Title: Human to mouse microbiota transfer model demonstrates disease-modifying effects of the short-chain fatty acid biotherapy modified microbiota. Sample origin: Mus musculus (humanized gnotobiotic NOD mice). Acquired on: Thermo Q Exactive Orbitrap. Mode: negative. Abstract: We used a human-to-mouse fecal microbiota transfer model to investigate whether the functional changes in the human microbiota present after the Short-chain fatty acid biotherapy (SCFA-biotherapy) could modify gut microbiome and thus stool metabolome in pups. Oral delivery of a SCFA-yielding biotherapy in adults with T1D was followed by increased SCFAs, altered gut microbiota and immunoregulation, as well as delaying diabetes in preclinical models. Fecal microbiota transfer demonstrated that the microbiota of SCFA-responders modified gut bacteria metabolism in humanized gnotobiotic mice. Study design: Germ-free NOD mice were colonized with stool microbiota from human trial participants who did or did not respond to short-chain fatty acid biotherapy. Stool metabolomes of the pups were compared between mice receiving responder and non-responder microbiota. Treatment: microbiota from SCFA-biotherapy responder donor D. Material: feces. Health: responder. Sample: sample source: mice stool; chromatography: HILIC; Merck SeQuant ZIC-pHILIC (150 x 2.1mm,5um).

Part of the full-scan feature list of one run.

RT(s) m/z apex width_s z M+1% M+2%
833 154.0621 5.9e6 17 - - -
836 254.0668 9.1e6 30 1 14 -
836 305.1353 4.4e6 19 1 14 3
855 289.1403 5.1e6 16 1 14 -
860 195.0508 1.3e7 31 1 7 -
863 230.0668 3.5e6 44 - - -
864 389.0725 2.7e6 20 - - -
865 257.0665 9.5e6 28 1 12 3
866 188.0563 2.9e7 19 1 8 -
867 216.0511 4.9e7 21 1 9 -
868 94.9805 2.5e6 89 - - -
871 227.1148 5.8e6 15 1 11 -
872 154.0620 5.0e6 21 - - -
876 215.0327 5.6e6 21 - - -
876 161.0454 3.3e6 60 - - -
876 193.0352 2.5e6 26 - - -
889 94.9805 2.5e6 18 - - -
891 215.0559 2.6e6 25 - - -
892 146.0457 1.4e8 19 1 6 1
892 128.0352 7.4e6 28 1 6 -
892 168.0276 7.1e6 25 1 6 -
893 152.0595 2.6e6 17 - - -
895 306.0494 2.6e6 15 1 10 -
899 177.0403 6.3e6 27 1 6 -
900 240.0511 3.7e7 21 1 11 -
900 174.0406 2.1e7 21 1 7 -
901 186.0406 1.1e7 23 1 9 -
903 271.1410 9.4e6 16 1 12 -
903 145.0617 8.3e6 15 - - -
904 179.0559 7.3e6 48 1 7 2
904 226.0360 3.3e6 26 1 11 -
911 318.1304 1.6e7 16 1 13 2
913 253.1192 2.7e6 16 1 13 -
914 299.1359 1.0e7 17 - - -
915 132.0301 3.3e7 16 1 5 1
915 137.0405 3.6e6 16 - - -
918 171.0298 2.6e6 23 1 10 -
919 305.1353 2.7e6 20 - - -
921 116.0716 6.0e6 14 1 7 -
921 264.0723 5.2e6 18 1 10 -
921 218.0127 2.7e6 18 - - -
927 124.0072 3.8e7 18 1 2 5
930 214.0485 2.0e7 14 - - -
931 147.0298 1.4e7 27 1 6 -
935 182.0128 2.6e6 16 1 5 4
937 334.1254 4.5e6 16 1 11 3
938 257.1254 3.2e6 17 1 11 -
940 117.0192 3.0e7 20 - - -
940 211.0247 7.1e6 16 1 10 1
946 271.0458 3.6e6 17 - - -
952 174.0883 6.5e6 14 1 6 -
953 131.0825 2.9e6 14 1 5 -
961 301.1516 8.0e6 16 1 15 2
976 145.0141 4.1e6 16 1 6 -
984 287.1360 5.1e6 16 1 14 -
1000 133.0141 1.9e7 16 1 5 1
1000 236.8610 2.9e6 42 - - -
1001 139.9754 4.8e6 66 1 4 8
1001 95.9856 3.0e6 67 - - -
1001 115.0036 3.0e6 16 1 5 -
1004 116.9594 1.9e7 68 - - -
1004 198.9051 3.0e6 48 - - -
1005 160.9492 1.4e7 67 1 2 1
1025 94.9805 3.8e6 136 - - -
1026 317.1461 1.5e8 16 1 14 2
1026 355.1023 1.4e7 16 1 14 8
1026 339.1292 4.4e6 16 1 14 3
1026 635.2997 3.1e6 11 1 30 6
1041 307.1509 3.0e6 17 1 13 -
1073 454.2052 2.8e6 21 1 21 4
1102 335.1571 7.5e6 19 1 14 2
1122 96.9600 1.4e7 7 1 0 1
1126 194.9273 2.9e6 9 - - -
1127 96.9599 1.6e7 11 - - -
1141 138.9706 6.2e6 15 - - -
1163 275.0230 8.9e6 16 1 11 4
1220 385.0925 2.6e6 16 1 22 4
1262 445.2411 2.9e6 13 1 21 4
1288 90.9712 3.6e6 342 - - -
1294 317.1464 4.2e6 17 1 14 3
1332 145.0981 3.6e6 15 1 7 -
1408 173.1042 4.2e6 22 1 6 -
1545 90.9712 3.8e6 141 - - -
1569 90.9712 4.0e6 33 - - -
1591 90.9712 3.9e6 47 - - -
1626 293.1755 2.6e6 11 1 19 3
1629 256.9190 3.1e6 6 - - -
1630 94.9804 2.8e7 11 - - -
1644 166.0541 6.4e6 31 1 7 -
1648 487.3049 3.3e6 30 - - -
1649 283.2639 8.1e6 29 1 22 3
1650 255.2326 2.1e7 34 1 17 2
1650 451.3281 1.5e7 33 1 29 6
1650 225.1605 1.1e7 29 1 13 -
1650 513.3284 1.1e7 28 - - -
1650 739.4966 6.9e6 32 1 48 -
1652 227.2013 8.8e6 35 1 16 -
1652 677.4954 5.4e6 38 - - -
1709 514.3245 1.2e7 87 1 28 6
1857 106.0409 2.6e6 4 1 6 -
